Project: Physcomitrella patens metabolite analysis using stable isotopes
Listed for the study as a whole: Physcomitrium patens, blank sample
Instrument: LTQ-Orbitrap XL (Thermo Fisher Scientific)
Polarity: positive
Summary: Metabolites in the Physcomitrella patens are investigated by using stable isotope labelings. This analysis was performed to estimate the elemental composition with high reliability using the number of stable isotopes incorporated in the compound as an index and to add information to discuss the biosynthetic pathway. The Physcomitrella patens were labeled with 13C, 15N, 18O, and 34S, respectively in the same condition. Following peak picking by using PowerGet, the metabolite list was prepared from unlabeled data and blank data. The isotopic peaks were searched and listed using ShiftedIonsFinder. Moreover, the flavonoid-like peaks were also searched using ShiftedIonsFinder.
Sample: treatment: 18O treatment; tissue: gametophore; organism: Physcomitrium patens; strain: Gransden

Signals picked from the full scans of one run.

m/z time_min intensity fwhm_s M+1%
803.111 5.37 4.1e4 11 -
1200.448 5.37 4.1e4 9 -
618.706 5.37 3.7e4 6 -
972.034 5.37 3.7e4 9 -
1198.450 5.37 3.5e4 6 -
856.585 5.37 3.5e4 15 -
197.983 5.37 3.5e4 13 -
483.873 5.37 3.4e4 13 -
762.130 5.37 3.3e4 13 -
680.705 5.37 3.2e4 8 -
578.237 5.37 3.0e4 17 -
826.600 5.37 2.7e4 9 -
311.077 5.37 2.6e4 10 -
784.587 5.37 2.6e4 15 -
188.650 5.37 2.4e4 13 -
745.149 5.37 2.3e4 8 -
1063.491 5.37 2.2e4 11 -
578.307 5.37 2.2e4 14 -
569.832 5.37 2.1e4 8 -
578.144 5.37 2.0e4 13 -
1004.520 5.40 1.6e5 9 -
378.805 5.40 1.5e5 9 -
838.097 5.40 1.5e5 7 79
713.655 5.40 1.5e5 9 -
168.930 5.40 1.5e5 11 -
703.667 5.40 1.4e5 9 67
880.078 5.40 1.4e5 8 82
912.572 5.40 1.3e5 7 -
1039.513 5.40 1.3e5 7 74
922.059 5.40 1.2e5 6 68
702.668 5.40 1.2e5 9 -
795.117 5.40 1.1e5 8 -
1088.482 5.40 1.1e5 6 -
964.040 5.40 1.1e5 9 92
879.079 5.40 1.0e5 6 -
837.098 5.40 9.6e4 7 -
1038.515 5.40 9.5e4 7 -
1173.443 5.40 9.4e4 6 107
1081.494 5.40 9.1e4 7 98
1214.424 5.40 9.0e4 9 82
651.796 5.40 8.8e4 7 -
954.553 5.40 8.7e4 7 -
996.534 5.40 8.6e4 7 -
1123.475 5.40 8.6e4 7 108
921.060 5.40 8.2e4 7 -
1007.021 5.40 8.2e4 7 62
753.136 5.40 8.1e4 7 -
1048.002 5.40 7.7e4 6 -
788.130 5.40 7.7e4 6 55
866.600 5.40 7.1e4 9 -
1006.021 5.40 6.8e4 7 -
746.149 5.40 6.2e4 4 59
963.042 5.40 6.1e4 7 -
315.950 5.40 5.8e4 11 -
1165.456 5.40 5.8e4 7 73
670.174 5.40 5.6e4 6 42
895.568 5.40 5.4e4 15 -
567.834 5.40 5.4e4 7 -
1089.983 5.40 5.4e4 7 105
1172.444 5.40 5.3e4 7 -
830.110 5.40 5.2e4 8 -
998.034 5.40 5.2e4 7 65
873.091 5.40 5.0e4 7 166
872.091 5.40 4.7e4 9 -
399.911 5.40 4.7e4 13 -
197.985 5.40 4.6e4 13 -
1132.963 5.40 4.6e4 6 -
973.032 5.40 4.4e4 7 -
614.715 5.40 4.2e4 11 -
813.604 5.40 4.2e4 15 -
188.627 5.40 4.1e4 11 -
188.620 5.40 4.1e4 13 -
889.070 5.40 4.1e4 7 -
188.624 5.40 4.1e4 13 -
188.637 5.40 4.0e4 9 -
273.136 5.40 3.9e4 15 -
887.072 5.40 3.8e4 11 -
735.757 5.40 3.8e4 7 -
653.794 5.40 3.8e4 7 -
1080.496 5.40 3.7e4 7 -
188.630 5.40 3.7e4 13 -
188.616 5.40 3.4e4 11 -
194.033 5.40 3.4e4 15 -
188.640 5.40 3.4e4 15 -
845.092 5.40 3.2e4 11 -
678.168 5.40 3.1e4 11 -
188.647 5.40 3.1e4 11 -
188.613 5.40 3.1e4 15 -
188.644 5.40 3.1e4 11 -
870.547 5.40 3.1e4 13 -
702.624 5.40 3.0e4 15 -
464.765 5.40 3.0e4 7 -
188.609 5.40 2.9e4 13 -
832.581 5.40 2.8e4 7 -
829.112 5.40 2.8e4 9 -
763.128 5.40 2.6e4 11 -
1136.457 5.40 2.5e4 7 -
188.603 5.40 2.5e4 13 -
784.620 5.40 2.5e4 11 -
819.718 5.40 2.5e4 8 -
188.606 5.40 2.4e4 13 -
929.054 5.40 2.3e4 7 -
796.116 5.42 1.5e5 6 77
754.136 5.42 1.4e5 9 66
712.155 5.42 1.0e5 6 53
1049.002 5.42 9.7e4 9 41
210.882 5.42 9.6e4 11 -
1300.384 5.42 8.2e4 6 -
711.156 5.42 5.0e4 7 -
804.110 5.42 5.0e4 13 77
632.687 5.42 4.6e4 7 -
126.921 5.42 4.6e4 11 -
1005.022 5.42 4.4e4 7 -
720.149 5.42 4.3e4 11 -
888.072 5.42 4.2e4 11 -
931.052 5.42 4.0e4 11 -
930.053 5.42 3.9e4 11 -
669.175 5.42 3.6e4 6 -
585.712 5.42 3.4e4 7 -
188.634 5.42 3.2e4 13 -
188.611 5.42 2.8e4 13 -
774.621 5.42 2.8e4 15 -
761.131 5.42 2.8e4 11 -
1065.489 5.42 2.7e4 11 -
501.087 5.42 2.1e4 22 -
628.193 5.42 2.0e4 8 -
418.018 5.45 1.6e5 9 -
251.031 5.45 1.5e5 5 -
559.722 5.45 1.5e5 15 -
501.980 5.45 1.1e5 7 -
561.720 5.45 7.2e4 17 -
791.820 5.45 6.6e4 7 -
290.855 5.45 6.0e4 13 -
201.089 5.45 4.8e4 19 -
604.701 5.45 4.7e4 17 -
700.626 5.45 3.5e4 15 -
565.737 5.45 3.4e4 17 -
458.757 5.45 3.2e4 8 -
206.893 5.45 2.9e4 13 -
618.662 5.45 2.9e4 15 -
858.583 5.45 2.4e4 15 -
481.775 5.45 2.1e4 15 -
409.272 5.45 2.1e4 24 -
268.855 5.48 8.7e4 11 -
380.765 5.48 5.6e4 7 -
548.688 5.48 4.0e4 7 -
393.797 5.48 4.0e4 17 -
225.874 5.48 3.6e4 10 -
141.959 5.51 1.6e5 6 -
139.915 5.51 1.5e5 8 -
171.149 5.51 9.1e4 10 -
212.842 5.51 9.1e4 8 -
410.986 5.51 4.3e4 8 -
143.573 5.51 4.2e4 8 -
152.579 5.51 3.5e4 8 -
186.956 5.55 1.1e5 13 -
241.059 5.55 1.0e5 6 -
174.886 5.55 7.7e4 8 -
158.961 5.55 7.6e4 15 -
158.003 5.55 7.4e4 12 -
240.096 5.55 6.2e4 8 -
373.030 5.55 5.9e4 8 -
298.009 5.55 3.9e4 8 -
201.993 5.55 3.7e4 10 -
286.140 5.55 3.6e4 8 -
336.949 5.55 3.4e4 8 -
209.964 5.55 2.4e4 8 -
238.092 5.59 8.3e4 10 -
260.053 5.59 7.2e4 10 -
160.576 5.59 4.4e4 9 -
199.988 5.59 3.0e4 13 -
191.954 5.59 2.3e4 8 -
227.983 5.59 2.2e4 13 -
298.993 5.62 1.5e5 11 -
320.145 5.62 1.1e5 8 -
142.026 5.62 9.5e4 8 -
144.006 5.62 4.5e4 11 -
262.057 5.62 4.1e4 10 -
338.073 5.62 2.9e4 8 -
368.084 5.65 1.4e5 7 -
268.103 5.65 7.5e4 11 -
239.936 5.65 7.2e4 7 -
211.092 5.65 6.9e4 5 -
213.097 5.65 6.9e4 7 -
123.079 5.65 6.8e4 7 -
159.025 5.65 5.6e4 7 -
240.108 5.65 5.6e4 9 -
448.166 5.65 5.2e4 7 -
321.014 5.65 4.7e4 7 -
134.559 5.65 4.6e4 7 -
279.988 5.65 4.4e4 7 -
270.107 5.65 4.3e4 7 -
427.165 5.65 4.3e4 9 -
188.625 5.65 3.8e4 13 -
197.985 5.65 3.7e4 9 -
188.628 5.65 3.6e4 9 -
284.957 5.65 3.5e4 7 -
399.145 5.65 3.5e4 7 -
188.622 5.65 3.4e4 11 -
188.631 5.65 3.4e4 9 -
188.617 5.65 3.3e4 9 -
188.637 5.65 3.2e4 9 -
188.613 5.65 3.1e4 9 -
188.640 5.65 3.0e4 9 -
578.214 5.65 2.9e4 11 -
188.609 5.65 2.9e4 9 -
188.644 5.65 2.8e4 9 -
257.946 5.65 2.7e4 7 -
146.010 5.65 2.7e4 9 -
330.957 5.65 2.3e4 7 -
188.652 5.65 2.1e4 9 -
578.255 5.65 2.0e4 11 -
188.606 5.65 2.0e4 9 -
259.950 5.65 2.0e4 7 -
188.655 5.65 2.0e4 9 -
291.907 5.67 1.5e5 9 -
559.043 5.67 1.2e5 5 -
657.020 5.67 9.5e4 5 -
461.056 5.67 9.4e4 7 -
382.934 5.67 9.2e4 7 -
193.930 5.67 8.3e4 7 -
355.923 5.67 7.2e4 7 -
265.125 5.67 7.2e4 7 -
332.967 5.67 6.9e4 7 -
219.027 5.67 6.6e4 11 -
286.113 5.67 5.8e4 7 -
480.911 5.67 5.6e4 7 -
464.948 5.67 5.5e4 7 -
429.936 5.67 5.3e4 5 -
238.928 5.67 4.9e4 24 -
265.139 5.67 4.9e4 9 -
265.084 5.67 4.9e4 9 -
357.927 5.67 4.6e4 7 -
265.141 5.67 4.2e4 9 -
265.152 5.67 4.2e4 7 -
331.959 5.67 4.1e4 7 -
231.038 5.67 4.0e4 7 -
475.177 5.67 4.0e4 7 -
288.118 5.67 4.0e4 7 -
144.618 5.67 3.8e4 7 -
216.063 5.67 3.7e4 9 -
163.071 5.67 3.6e4 7 -
409.051 5.67 3.5e4 7 -
577.946 5.67 3.3e4 11 -
188.067 5.67 3.1e4 5 -
577.971 5.67 3.0e4 7 65
299.117 5.67 3.0e4 7 -
399.981 5.67 2.7e4 7 -
450.170 5.67 2.4e4 7 -
452.892 5.67 2.1e4 11 -
339.950 5.67 2.1e4 7 -
341.964 5.67 2.0e4 7 -
204.027 5.70 7.4e4 9 -
348.857 5.70 6.2e4 9 -
437.937 5.70 5.1e4 7 -
446.834 5.70 5.0e4 8 -
562.924 5.70 4.7e4 7 -
243.026 5.70 4.7e4 15 -
272.873 5.70 4.6e4 11 -
424.112 5.70 4.2e4 9 -
206.031 5.70 4.1e4 7 -
277.139 5.70 4.0e4 9 -
339.960 5.70 3.9e4 7 -
381.080 5.70 3.6e4 9 -
198.097 5.70 3.5e4 9 -
370.850 5.70 3.5e4 7 -
426.116 5.70 3.5e4 7 -
535.913 5.70 3.4e4 7 -
278.064 5.70 3.4e4 13 -
366.970 5.70 3.3e4 7 -
451.123 5.70 3.1e4 7 -
439.941 5.70 3.0e4 7 -
181.071 5.70 2.6e4 9 -
332.934 5.70 2.6e4 7 -
401.044 5.70 2.4e4 9 -
416.873 5.70 2.1e4 6 -
417.046 5.73 9.9e4 10 -
336.096 5.73 7.0e4 10 -
174.896 5.73 5.4e4 17 -
294.938 5.73 4.5e4 8 -
100.988 5.73 4.5e4 11 -
357.025 5.73 4.4e4 9 -
392.915 5.73 3.3e4 8 -
282.050 5.73 2.8e4 8 -
445.826 5.73 2.8e4 10 -
441.101 5.73 2.5e4 8 -
173.021 5.73 2.2e4 15 -
332.894 5.73 2.1e4 8 -
116.034 5.77 7.9e4 11 -
319.069 5.77 6.6e4 10 -
232.022 5.77 4.4e4 10 -
394.075 5.77 3.1e4 10 -
465.931 5.77 2.4e4 8 -
173.003 5.77 2.1e4 10 -
380.986 5.80 5.8e4 8 -
396.950 5.80 4.9e4 10 -
393.127 5.80 4.5e4 10 -
478.963 5.80 3.8e4 8 -
280.114 5.80 3.7e4 8 -
298.973 5.80 3.7e4 10 -
119.107 5.80 3.4e4 22 -
148.073 5.80 3.4e4 10 -
407.106 5.80 2.7e4 12 -
172.001 5.80 2.5e4 10 -
494.927 5.80 2.2e4 10 -
383.918 5.80 2.1e4 12 -
236.972 5.80 2.1e4 10 -
283.009 5.80 2.0e4 10 -
247.058 5.83 1.4e5 12 5
391.182 5.83 1.1e5 10 17
502.156 5.83 3.8e4 6 -
249.206 5.83 2.9e4 19 -
149.045 5.83 2.2e4 14 -
275.124 5.83 2.2e4 10 -
296.066 5.86 7.1e4 8 -
196.095 5.86 4.8e4 8 -
380.095 5.86 4.6e4 10 -
492.020 5.86 4.2e4 8 -
394.043 5.86 4.0e4 8 -
158.021 5.86 3.4e4 9 -
271.069 5.86 3.2e4 16 -
291.130 5.86 2.9e4 12 -
266.135 5.86 2.9e4 8 -
351.078 5.86 2.6e4 8 -
253.103 5.86 2.5e4 8 -
231.904 5.86 2.1e4 17 -
282.118 5.90 9.6e4 11 -
177.087 5.90 7.2e4 11 -
369.939 5.90 6.3e4 8 -
229.907 5.90 6.2e4 19 -
172.956 5.90 5.8e4 17 -
271.962 5.90 4.6e4 8 -
218.042 5.90 4.1e4 8 -
467.916 5.90 3.5e4 8 -
276.005 5.90 2.8e4 6 -
193.930 5.93 6.7e4 18 -
252.108 5.93 6.0e4 7 -
374.129 5.93 5.4e4 9 -
476.161 5.93 4.2e4 9 -
273.119 5.93 3.4e4 7 -
330.957 5.93 3.0e4 18 -
289.930 5.93 3.0e4 14 -
463.075 5.93 2.7e4 10 -
419.015 5.93 2.4e4 7 -
504.156 5.96 8.0e4 9 -
239.935 5.96 6.9e4 17 -
186.016 5.96 6.3e4 10 -
267.119 5.96 5.9e4 7 -
495.911 5.96 2.8e4 11 -
246.037 5.96 2.6e4 11 -
394.111 5.96 2.3e4 8 -
294.130 5.99 1.1e5 8 -
491.068 5.99 7.8e4 7 -
447.010 5.99 7.2e4 7 -
393.091 5.99 6.8e4 7 -
506.172 5.99 6.3e4 8 14
299.957 5.99 6.1e4 10 -
408.090 5.99 5.8e4 8 -
397.934 5.99 5.7e4 12 -
149.057 5.99 4.5e4 8 -
393.081 5.99 4.3e4 7 -
349.033 5.99 4.1e4 5 -
544.987 5.99 3.4e4 7 -
543.979 5.99 3.3e4 7 -
317.101 5.99 3.1e4 7 -
652.230 5.99 2.4e4 8 -
237.956 5.99 2.4e4 9 -
578.076 5.99 2.1e4 9 -
691.032 5.99 2.1e4 7 -
409.157 6.01 1.1e5 7 -
490.177 6.01 7.3e4 11 15
328.124 6.01 7.3e4 11 -
148.054 6.01 5.3e4 8 -
148.079 6.01 5.3e4 9 -
148.055 6.01 5.1e4 8 -
148.067 6.01 4.8e4 8 -
148.052 6.01 4.7e4 8 -
562.162 6.01 4.3e4 9 -
262.095 6.01 4.2e4 7 -
621.177 6.01 4.1e4 7 -
262.110 6.01 4.1e4 11 -
605.111 6.01 4.0e4 8 -
479.013 6.01 3.7e4 9 50
414.000 6.01 3.6e4 9 -
593.055 6.01 3.2e4 7 54
251.124 6.01 3.1e4 7 -
561.053 6.01 3.1e4 7 -
262.113 6.01 2.9e4 7 -
507.134 6.01 2.9e4 7 -
507.124 6.01 2.7e4 9 -
247.985 6.01 2.6e4 7 -
381.035 6.01 2.5e4 7 -
236.184 6.01 2.5e4 48 -
408.173 6.01 2.4e4 7 -
658.022 6.01 2.1e4 7 -
564.166 6.01 2.1e4 9 -
148.058 6.04 1.2e5 11 -
300.059 6.04 8.3e4 11 15
186.956 6.04 8.3e4 23 -
166.053 6.04 5.8e4 9 -
